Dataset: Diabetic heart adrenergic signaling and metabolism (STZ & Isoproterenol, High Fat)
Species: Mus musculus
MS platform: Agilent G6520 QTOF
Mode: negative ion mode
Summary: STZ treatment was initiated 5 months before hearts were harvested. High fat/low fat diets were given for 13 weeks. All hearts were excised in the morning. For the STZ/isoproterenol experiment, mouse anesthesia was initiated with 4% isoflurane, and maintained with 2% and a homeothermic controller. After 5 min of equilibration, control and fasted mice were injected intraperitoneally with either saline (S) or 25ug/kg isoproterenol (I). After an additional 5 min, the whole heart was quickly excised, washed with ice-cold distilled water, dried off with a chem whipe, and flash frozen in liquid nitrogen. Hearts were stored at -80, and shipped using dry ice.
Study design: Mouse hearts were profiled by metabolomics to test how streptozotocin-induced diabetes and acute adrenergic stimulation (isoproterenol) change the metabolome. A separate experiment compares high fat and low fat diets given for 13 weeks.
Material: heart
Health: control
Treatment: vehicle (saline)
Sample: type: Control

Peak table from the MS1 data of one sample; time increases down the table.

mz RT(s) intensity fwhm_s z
149.039 325 1.1e3 24 -
777.520 325 8.6e2 12 -
1051.033 326 1.7e3 69 -
961.608 327 2.5e3 68 1
769.506 328 9.6e2 6 -
834.506 328 9.2e2 9 -
394.361 328 8.2e2 44 -
478.065 329 1.7e3 31 -
573.128 329 1.5e3 9 -
442.117 329 1.0e3 30 -
211.120 329 9.9e2 27 -
271.097 329 9.7e2 6 -
257.224 329 8.3e2 11 -
995.550 329 8.2e2 17 -
407.140 330 1.2e3 87 -
254.210 330 1.1e3 14 -
168.010 330 1.1e3 37 -
501.225 331 2.1e3 23 1
309.202 332 1.2e3 24 -
805.521 332 1.2e3 7 -
807.961 332 1.1e3 19 -
762.549 332 1.1e3 5 -
108.014 333 3.7e3 37 -
292.158 333 1.9e3 29 -
341.074 333 1.2e3 11 -
287.148 333 9.9e2 20 -
638.230 333 9.6e2 26 -
777.500 333 8.0e2 14 -
536.137 334 2.3e3 30 1
488.116 334 1.1e3 4 -
1074.608 335 3.2e3 41 1
1109.582 335 1.4e3 41 1
900.482 335 9.8e2 23 -
710.163 335 8.6e2 25 -
393.358 336 2.1e3 43 -
1130.558 336 1.8e3 41 1
421.112 337 3.2e3 33 -
436.084 337 2.2e3 36 -
115.054 337 9.9e2 34 -
542.125 337 9.0e2 25 -
543.121 338 2.4e3 32 -
773.498 338 1.0e3 17 -
311.281 338 9.2e2 26 -
257.219 338 8.0e2 15 -
177.033 339 1.3e3 43 -
313.225 340 3.1e3 30 -
285.090 340 2.8e3 61 -
173.109 340 2.2e3 21 -
341.084 340 1.3e3 13 -
306.039 340 1.1e3 19 -
359.103 340 9.7e2 66 -
845.507 340 8.6e2 10 -
581.210 341 1.3e3 30 -
752.437 341 1.1e3 36 -
134.021 341 9.9e2 17 -
1159.957 341 8.4e2 250 -
1108.578 342 2.0e3 38 -
1132.571 342 1.1e3 43 -
146.001 342 9.5e2 14 -
239.066 343 3.2e3 64 -
696.234 343 1.7e3 30 -
573.090 343 1.5e3 18 -
810.483 343 1.1e3 87 1
368.347 344 2.1e3 53 -
340.992 344 1.7e3 47 -
241.205 344 1.2e3 53 -
1098.618 344 1.0e3 41 -
429.165 345 3.9e3 34 -
718.217 345 2.0e3 29 1
465.142 345 1.9e3 28 -
716.499 345 9.8e2 134 -
642.530 345 8.1e2 26 -
488.118 346 1.9e3 28 1
761.539 346 1.9e3 53 1
615.072 346 1.3e3 33 1
328.018 346 8.4e2 13 -
342.987 346 8.4e2 24 -
609.167 347 2.0e3 36 -
558.120 347 1.8e3 35 -
271.090 347 1.4e3 15 -
777.486 347 9.4e2 9 -
403.340 347 8.7e2 50 -
466.136 348 2.1e3 35 1
207.001 348 1.6e3 14 -
857.333 348 1.5e3 19 -
222.082 348 1.3e3 14 -
307.247 348 8.1e2 14 -
1075.604 349 8.2e2 8 -
327.016 350 4.3e3 45 -
326.021 350 1.9e3 41 -
647.221 350 1.5e3 30 1
430.167 350 9.1e2 19 -
188.128 351 1.2e3 22 -
776.171 351 8.2e2 33 -
486.120 352 4.3e3 35 1
719.441 352 2.8e3 44 1
762.549 352 1.2e3 6 -
254.066 352 9.6e2 14 -
858.337 352 9.0e2 16 -
271.088 353 1.6e3 27 -
834.507 353 1.1e3 12 -
341.090 353 1.0e3 8 -
330.234 353 8.6e2 15 -
384.973 353 8.4e2 23 -
544.102 353 8.2e2 5 -
804.524 354 3.9e3 56 1
161.037 354 1.7e3 83 -
157.003 354 1.1e3 17 -
625.238 355 1.7e3 25 -
680.594 355 1.3e3 133 -
134.023 355 9.2e2 17 -
180.050 356 1.9e3 35 -
254.063 356 1.2e3 12 -
834.499 356 1.2e3 43 -
845.524 356 8.8e2 6 -
706.609 356 8.1e2 55 -
289.044 356 3.6e3 31 -
837.519 356 2.9e3 52 -
751.432 356 2.2e3 55 1
217.020 356 1.5e3 35 -
721.451 356 1.0e3 15 -
900.494 356 9.2e2 20 -
649.219 356 8.6e2 23 -
328.220 357 1.6e3 41 -
292.155 357 9.2e2 16 -
749.419 357 9.0e2 22 -
146.006 358 8.4e2 9 -
760.472 359 3.0e3 59 -
906.555 359 1.4e3 28 -
488.229 359 1.1e3 34 -
769.517 359 9.3e2 37 -
762.528 359 8.8e2 8 -
487.120 359 8.3e2 10 -
891.565 360 3.4e3 60 -
1048.601 360 9.3e2 28 -
761.529 362 1.9e3 21 -
907.546 362 1.0e3 22 -
222.088 362 9.4e2 6 -
131.057 362 8.1e2 11 -
269.228 363 8.4e2 10 -
304.225 363 8.1e2 18 -
893.562 364 3.1e3 30 -
101.018 364 2.0e3 40 -
160.089 364 1.6e3 22 -
900.480 364 9.5e2 12 -
254.067 365 8.4e2 12 -
894.565 367 1.7e3 29 -
802.536 367 1.2e3 73 1
217.018 367 1.0e3 7 -
221.107 368 1.0e3 17 -
800.520 368 9.1e2 76 -
892.552 369 2.9e3 59 -
155.099 369 2.2e3 30 -
759.490 369 1.8e3 41 -
762.538 369 1.0e3 17 -
173.105 369 8.6e2 9 -
821.509 370 4.0e3 42 -
249.134 371 1.9e3 43 -
794.518 371 1.3e3 18 -
919.591 371 8.9e2 69 -
287.206 371 8.7e2 9 -
198.062 372 2.1e3 49 -
895.576 372 1.0e3 27 1
171.127 372 8.1e2 18 -
912.594 372 8.1e2 54 -
761.523 373 1.6e3 20 -
558.446 373 1.2e3 31 -
858.495 373 1.1e3 42 1
466.144 373 8.1e2 9 -
822.522 374 2.8e3 36 1
110.970 374 2.5e3 16 -
159.094 374 1.6e3 20 -
769.513 374 9.5e2 17 -
147.077 375 1.7e3 40 -
331.248 375 1.1e3 29 -
642.533 375 8.4e2 26 1
789.507 376 2.2e3 142 -
538.172 376 1.6e3 51 -
807.517 376 8.1e2 10 -
540.169 377 8.1e2 26 -
907.513 378 1.1e3 36 -
442.116 378 9.7e2 96 -
695.441 379 1.1e3 53 -
343.110 380 3.1e3 71 1
271.089 380 1.2e3 13 -
256.077 380 8.9e2 22 -
825.513 381 3.0e3 56 -
780.523 381 1.5e3 65 -
208.057 381 9.6e2 11 -
777.512 381 9.1e2 11 -
177.082 382 1.3e3 23 -
875.574 382 8.2e2 15 -
377.216 382 8.0e2 33 -
870.555 383 1.5e3 57 -
381.082 383 1.2e3 18 -
269.234 384 8.7e2 8 -
908.527 384 8.7e2 27 -
173.085 385 2.0e3 9 -
874.551 385 9.5e2 14 -
882.499 386 2.7e3 45 -
